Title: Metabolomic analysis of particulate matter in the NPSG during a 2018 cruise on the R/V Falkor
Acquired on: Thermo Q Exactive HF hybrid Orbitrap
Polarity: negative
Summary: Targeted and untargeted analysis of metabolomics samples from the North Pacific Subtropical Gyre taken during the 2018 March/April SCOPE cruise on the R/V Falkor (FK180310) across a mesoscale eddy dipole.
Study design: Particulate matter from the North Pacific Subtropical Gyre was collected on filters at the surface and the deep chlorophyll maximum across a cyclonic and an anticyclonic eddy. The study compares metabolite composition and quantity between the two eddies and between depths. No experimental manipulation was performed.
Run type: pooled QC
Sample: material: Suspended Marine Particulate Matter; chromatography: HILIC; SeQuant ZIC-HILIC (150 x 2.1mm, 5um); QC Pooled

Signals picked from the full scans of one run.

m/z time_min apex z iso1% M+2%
68.013 0.09 1.3e6 - - -
122.035 0.09 1.3e6 - - -
145.051 0.09 8.9e5 - - -
60.008 0.10 2.2e7 - - -
100.001 0.10 1.0e7 - - -
61.987 0.10 9.6e6 - - -
116.927 0.10 7.9e6 - - -
83.024 0.10 7.9e6 - - -
135.944 0.10 7.0e6 - - -
128.032 0.10 4.4e6 - - -
283.265 0.10 3.5e6 1 24 -
137.940 0.10 3.0e6 - - -
85.028 0.10 2.6e6 - - -
255.233 0.10 2.5e6 1 23 -
84.990 0.10 1.0e6 - - -
117.928 0.10 8.4e5 - - -
74.024 0.12 1.9e6 - - -
80.916 0.12 1.4e6 - - -
78.918 0.12 1.1e6 - - -
400.868 0.13 7.6e7 1 4 1
228.932 0.13 7.2e7 1 2 1
162.959 0.13 5.4e7 1 1 1
294.904 0.13 5.3e7 1 4 2
334.897 0.13 5.1e7 1 3 2
347.886 0.13 3.1e7 1 4 -
367.882 0.13 3.0e7 1 4 -
188.939 0.13 3.0e7 1 3 1
440.861 0.13 2.3e7 1 5 -
122.967 0.13 2.2e7 1 1 -
612.797 0.13 2.1e7 1 7 3
100.985 0.13 2.1e7 - - -
506.833 0.13 1.7e7 1 6 2
268.925 0.13 1.5e7 - - -
144.975 0.13 1.5e7 - - -
824.727 0.13 1.1e7 - - -
166.957 0.13 9.4e6 - - -
546.826 0.13 8.6e6 1 4 9
718.762 0.13 6.6e6 - - -
559.815 0.13 5.7e6 - - -
665.780 0.13 5.1e6 - - -
632.793 0.13 4.6e6 - - -
685.776 0.13 4.2e6 - - -
80.011 0.13 4.0e6 - - -
312.915 0.13 4.0e6 - - -
206.950 0.13 3.9e6 - - -
184.967 0.13 3.8e6 - - -
579.810 0.13 3.6e6 - - -
484.852 0.13 3.4e6 - - -
314.900 0.13 3.4e6 - - -
140.977 0.13 3.3e6 - - -
453.851 0.13 3.1e6 - - -
272.922 0.13 3.0e6 - - -
738.758 0.13 2.9e6 - - -
348.388 0.13 2.8e6 2 49 -
401.370 0.13 2.7e6 - - -
368.384 0.13 2.5e6 2 52 -
771.744 0.13 2.3e6 - - -
96.987 0.13 2.0e6 - - -
601.804 0.13 1.9e6 - - -
277.925 0.13 1.9e6 - - -
654.788 0.13 1.8e6 - - -
202.952 0.13 1.8e6 - - -
526.828 0.13 1.7e6 - - -
409.868 0.13 1.5e6 - - -
356.885 0.13 1.4e6 - - -
378.887 0.13 1.2e6 - - -
389.873 0.13 1.1e6 - - -
590.816 0.13 1.1e6 - - -
696.774 0.13 1.1e6 - - -
171.960 0.13 1.1e6 - - -
237.932 0.13 1.1e6 - - -
343.897 0.13 1.0e6 - - -
802.742 0.13 9.9e5 - - -
515.832 0.13 9.0e5 - - -
295.405 0.13 8.9e5 - - -
123.901 0.13 8.6e5 - - -
356.904 0.13 8.6e5 - - -
495.836 0.13 8.2e5 - - -
362.892 0.13 8.2e5 - - -
758.751 0.13 8.0e5 - - -
462.850 0.13 7.9e5 - - -
96.959 0.15 2.2e6 - - -
145.983 0.15 1.8e6 - - -
336.889 0.15 9.0e5 2 26 -
303.903 0.15 7.7e5 2 32 -
86.024 0.15 7.4e5 - - -
250.921 0.15 7.4e5 - - -
82.040 0.16 7.3e5 - - -
246.930 0.18 1.1e6 - - -
312.902 0.18 8.6e5 - - -
60.983 0.19 1.0e6 - - -
61.001 0.21 1.1e6 - - -
180.958 0.32 1.2e6 1 18 -
61.987 0.36 2.3e6 - - -
140.965 0.38 7.5e5 1 16 -
60.983 0.39 9.8e5 - - -
106.040 0.47 7.0e6 - - -
107.035 0.47 2.3e6 - - -
60.983 0.47 9.9e5 - - -
156.012 0.50 2.3e6 - - -
60.983 0.53 1.0e6 - - -
106.040 0.54 6.2e6 - - -
60.983 0.57 1.1e6 - - -
60.983 0.59 8.9e5 - - -
60.967 0.65 7.4e5 - - -
61.017 0.66 8.0e5 - - -
116.928 0.69 1.6e6 - - -
60.983 0.69 8.7e5 - - -
116.928 0.77 1.7e6 - - -
60.983 0.83 1.1e6 - - -
116.928 0.85 1.5e6 - - -
107.035 0.95 1.2e6 - - -
132.056 0.95 8.1e5 - - -
60.983 1.03 9.8e5 - - -
61.001 1.18 8.4e5 - - -
60.983 1.23 1.2e6 - - -
106.040 1.24 5.9e6 1 5 -
107.035 1.24 1.6e6 - - -
60.983 1.39 1.0e6 - - -
80.011 1.50 1.4e6 - - -
60.983 1.50 1.1e6 - - -
109.040 1.52 8.8e5 - - -
212.075 1.62 2.2e7 1 11 4
83.024 1.64 1.8e6 - - -
106.040 1.65 5.6e6 - - -
107.035 1.65 1.8e6 - - -
109.040 1.65 1.4e6 - - -
132.056 1.65 1.0e6 - - -
157.123 1.67 2.5e6 1 10 -
61.001 1.68 1.2e6 - - -
143.107 1.73 8.9e5 1 11 -
60.983 1.80 1.1e6 - - -
132.056 1.82 8.2e5 - - -
106.040 1.88 4.5e6 - - -
107.035 1.88 1.3e6 - - -
109.040 1.90 9.9e5 - - -
106.040 2.00 5.3e6 1 6 -
107.035 2.00 1.7e6 - - -
132.056 2.00 9.8e5 - - -
115.075 2.02 1.6e6 - - -
277.130 2.02 1.2e6 1 14 -
60.983 2.08 1.1e6 - - -
140.965 2.11 9.0e5 1 17 17
205.072 2.11 8.4e5 - - -
90.970 2.13 1.0e6 - - -
173.045 2.14 7.6e5 - - -
106.040 2.17 6.5e6 - - -
107.035 2.17 2.3e6 - - -
132.056 2.17 1.6e6 - - -
61.001 2.17 8.2e5 - - -
60.983 2.20 9.9e5 - - -
161.081 2.27 7.8e5 - - -
74.993 2.28 1.9e6 - - -
140.965 2.31 8.6e5 - - -
60.983 2.33 1.1e6 - - -
91.021 2.34 1.8e6 - - -
109.040 2.45 1.5e6 - - -
91.029 2.45 9.5e5 - - -
106.040 2.50 6.2e6 1 5 -
107.035 2.50 1.8e6 - - -
132.056 2.50 1.0e6 - - -
122.967 2.51 1.9e6 - - -
100.985 2.51 1.6e6 - - -
100.985 2.62 1.8e6 - - -
129.060 2.68 2.3e6 1 6 -
145.051 2.76 1.2e6 - - -
65.013 2.76 7.9e5 - - -
82.040 2.76 7.6e5 - - -
106.040 2.77 8.2e6 1 6 -
107.035 2.77 2.9e6 - - -
83.024 2.77 2.2e6 - - -
109.040 2.77 1.6e6 - - -
132.056 2.77 1.3e6 - - -
91.029 2.77 1.1e6 - - -
60.983 2.83 1.1e6 - - -
60.983 2.88 1.1e6 - - -
114.935 2.98 8.3e5 - - -
339.905 3.00 8.0e5 - - -
337.907 3.02 1.7e6 - - -
61.001 3.03 1.1e6 - - -
60.983 3.15 1.0e6 - - -
100.985 3.25 1.5e6 - - -
199.170 3.26 8.4e5 - - -
115.026 3.32 1.7e6 - - -
114.019 3.34 1.1e6 - - -
60.983 3.35 1.0e6 - - -
60.967 3.55 7.3e5 - - -
60.983 3.60 1.2e6 - - -
61.996 3.60 8.6e5 - - -
100.985 3.61 1.4e6 - - -
107.035 3.69 1.5e6 - - -
132.056 3.69 9.7e5 - - -
106.040 3.70 5.8e6 1 6 -
109.040 3.70 1.2e6 - - -
114.935 3.73 7.7e5 - - -
136.040 3.75 2.2e6 - - -
100.985 3.78 1.3e6 - - -
60.967 3.78 9.4e5 - - -
61.017 3.80 9.1e5 - - -
136.040 3.83 2.6e6 - - -
61.000 3.96 1.1e6 - - -
60.983 4.01 1.2e6 - - -
179.087 4.11 1.4e6 - - -
100.985 4.17 1.3e6 - - -
61.001 4.19 9.8e5 - - -
60.983 4.20 1.1e6 - - -
71.013 4.20 1.1e6 - - -
248.973 4.30 5.2e7 1 2 -
162.959 4.30 4.0e6 - - -
228.932 4.30 3.1e6 - - -
294.904 4.30 1.5e6 - - -
334.897 4.30 1.1e6 - - -
400.868 4.30 8.8e5 - - -
161.081 4.30 7.6e5 - - -
61.017 4.31 7.6e5 - - -
60.967 4.34 8.1e5 - - -
122.967 4.37 2.7e6 - - -
100.985 4.37 1.6e6 - - -
61.987 4.47 2.9e6 - - -
61.001 4.47 1.2e6 - - -
106.040 4.48 4.8e6 - - -
107.035 4.48 1.4e6 - - -
132.056 4.48 8.8e5 - - -
60.983 4.53 1.1e6 - - -
74.993 4.54 1.4e6 - - -
61.001 4.60 1.0e6 - - -
61.987 4.65 1.5e7 - - -
146.965 4.65 7.5e5 - - -
83.024 4.68 1.9e6 - - -
126.904 4.77 3.5e6 - - -
60.983 4.77 1.0e6 - - -
61.987 4.82 8.3e6 - - -
107.035 4.83 1.2e6 - - -
61.987 4.90 7.2e6 - - -
106.040 4.91 3.5e6 - - -
89.023 4.91 1.7e6 - - -
60.983 4.93 1.2e6 - - -
61.001 4.93 7.4e5 - - -
94.980 4.94 7.6e6 - - -
89.023 5.08 1.4e6 - - -
60.983 5.09 1.0e6 - - -
60.983 5.21 1.0e6 - - -
100.985 5.21 9.7e5 - - -
76.969 5.29 1.1e6 - - -
60.983 5.30 8.9e5 - - -
60.983 5.42 9.7e5 - - -
74.993 5.52 1.5e6 - - -
60.983 5.53 1.0e6 - - -
277.130 5.65 1.1e6 - - -
259.119 5.70 9.2e5 - - -
106.040 5.74 9.0e6 1 6 -
83.024 5.74 2.8e6 - - -
107.035 5.74 2.4e6 - - -
109.040 5.74 1.6e6 - - -
145.051 5.74 1.2e6 - - -
132.056 5.74 1.1e6 - - -
91.029 5.74 1.1e6 - - -
65.013 5.74 8.0e5 - - -
128.034 5.80 9.6e5 - - -
289.130 5.82 7.6e5 - - -
60.983 5.85 9.4e5 - - -
90.970 5.86 7.6e5 - - -
122.967 5.94 2.5e6 - - -
100.985 5.94 1.7e6 - - -
188.939 5.94 1.5e6 - - -
228.932 5.94 1.2e6 - - -
166.957 5.94 1.1e6 - - -
60.983 6.04 1.0e6 - - -
124.990 6.09 1.3e6 - - -
60.983 6.14 9.9e5 - - -
60.983 6.33 9.6e5 - - -
60.983 6.52 1.1e6 - - -
61.001 6.58 1.0e6 - - -
150.041 6.69 2.6e6 1 7 -
90.970 6.70 1.3e6 - - -
153.039 6.72 9.4e5 - - -
60.983 6.75 1.1e6 - - -
60.967 6.90 9.5e5 - - -
205.072 7.05 9.3e5 - - -
62.996 7.08 6.4e6 - - -
173.045 7.14 8.0e5 - - -
60.983 7.17 1.1e6 - - -
305.680 7.21 9.3e5 - - -
106.040 7.23 5.3e6 - - -
83.024 7.23 1.7e6 - - -
107.035 7.23 1.6e6 - - -
109.040 7.23 1.2e6 - - -
132.056 7.23 8.7e5 - - -
91.029 7.23 8.3e5 - - -
60.983 7.29 1.1e6 - - -
392.820 7.30 7.4e5 - - -
60.967 7.33 1.0e6 - - -
303.682 7.37 1.7e6 - - -
301.684 7.37 1.5e6 - - -
61.995 7.41 8.8e6 - - -
262.739 7.49 3.4e6 - - -
140.918 7.50 6.8e6 - - -
80.916 7.53 8.2e7 - - -
78.918 7.53 6.9e7 - - -
142.916 7.53 7.1e6 1 1 -
260.741 7.53 1.2e6 1 13 -
264.737 7.55 3.6e6 1 11 43
60.983 7.55 1.2e6 - - -
61.000 7.61 1.2e6 - - -
60.992 7.65 5.8e8 - - -
74.993 7.71 4.6e6 - - -
90.970 7.73 1.9e6 - - -
180.826 7.74 2.4e6 - - -
184.822 7.76 2.2e6 - - -
140.965 7.76 8.6e5 - - -
106.040 7.77 3.7e6 - - -
76.990 7.79 7.7e5 - - -
61.001 7.83 1.0e6 - - -
182.824 7.88 4.3e6 - - -
60.983 7.94 7.6e5 - - -
107.035 7.96 1.0e6 - - -
106.040 7.97 3.9e6 - - -
132.056 7.97 1.0e6 - - -
60.983 7.99 7.3e5 - - -
218.789 8.08 1.8e6 1 11 77
216.791 8.11 7.9e5 - - -
197.808 8.12 5.5e6 - - -
92.927 8.12 4.8e6 - - -
195.811 8.12 4.0e6 - - -
94.924 8.12 3.2e6 - - -
160.842 8.12 2.1e6 - - -
162.839 8.12 1.9e6 - - -
110.925 8.14 1.2e6 - - -
174.839 8.17 3.7e6 - - -
172.841 8.24 2.2e6 1 16 -
176.836 8.24 2.1e6 1 11 -
131.889 8.24 1.5e6 - - -
132.056 8.26 9.1e5 - - -
106.040 8.27 4.2e6 1 5 -
92.959 8.29 1.4e6 - - -
61.987 8.30 2.1e6 - - -
129.892 8.30 1.7e6 - - -
197.808 8.36 3.9e6 - - -
195.811 8.36 3.1e6 - - -
160.841 8.36 1.9e6 - - -
132.867 8.36 1.9e6 - - -
92.959 8.36 1.4e6 - - -
134.864 8.36 1.2e6 - - -
131.889 8.38 2.0e6 - - -
129.892 8.39 2.1e6 - - -
94.924 8.49 1.6e6 - - -
133.886 8.55 8.8e5 - - -
92.927 8.56 2.7e6 - - -
94.924 8.56 1.9e6 - - -
132.867 8.56 9.1e5 - - -
129.892 8.58 2.8e6 - - -
132.867 8.63 8.2e5 - - -
72.942 8.63 7.5e5 - - -
94.924 8.70 1.8e6 - - -
126.903 8.70 8.4e5 - - -
112.922 8.84 3.4e6 1 11 23
197.973 9.28 1.3e6 - - -
193.979 9.30 1.9e6 - - -
140.975 9.33 3.1e6 - - -
142.972 9.33 3.1e6 - - -
195.976 9.33 2.7e6 - - -
87.972 9.33 2.5e6 - - -
89.969 9.33 1.7e6 - - -
74.939 9.33 1.0e6 - - -
61.987 9.34 1.4e7 - - -
70.945 9.34 6.2e6 - - -
72.942 9.34 4.9e6 - - -
146.866 9.34 2.8e6 - - -
144.969 9.34 9.9e5 - - -
148.863 9.34 8.8e5 - - -
144.869 9.39 2.7e6 - - -
128.891 9.53 4.9e7 1 13 109
132.885 9.53 2.2e7 1 9 18
155.910 9.56 9.8e5 1 14 85
110.925 9.60 7.5e6 1 13 80
126.903 9.60 1.6e6 - - -
114.919 9.60 1.4e6 1 8 9
128.899 9.60 1.0e6 - - -
188.879 9.60 7.8e5 1 19 52
168.916 9.62 8.7e5 1 21 -
224.812 9.64 2.4e6 1 23 74
222.815 9.64 1.2e6 1 25 -
228.806 9.64 8.0e5 1 18 31
206.846 9.64 7.5e5 1 21 63
106.040 9.65 1.8e6 - - -
96.969 9.67 1.2e7 1 1 41
170.913 9.67 7.9e5 - - -
108.936 9.68 8.0e5 - - -
92.959 9.71 3.2e6 1 13 41
150.950 9.71 1.2e6 - - -
132.867 9.71 1.1e6 - - -
205.072 9.82 1.8e6 - - -
124.006 9.82 1.4e6 - - -
107.035 9.85 1.6e6 - - -
267.073 9.94 2.1e6 1 9 -
353.150 10.06 1.9e6 - - -
341.109 10.08 9.4e5 1 17 -
61.987 10.11 5.3e6 - - -
60.983 10.14 8.4e5 - - -
107.035 10.18 2.1e6 - - -
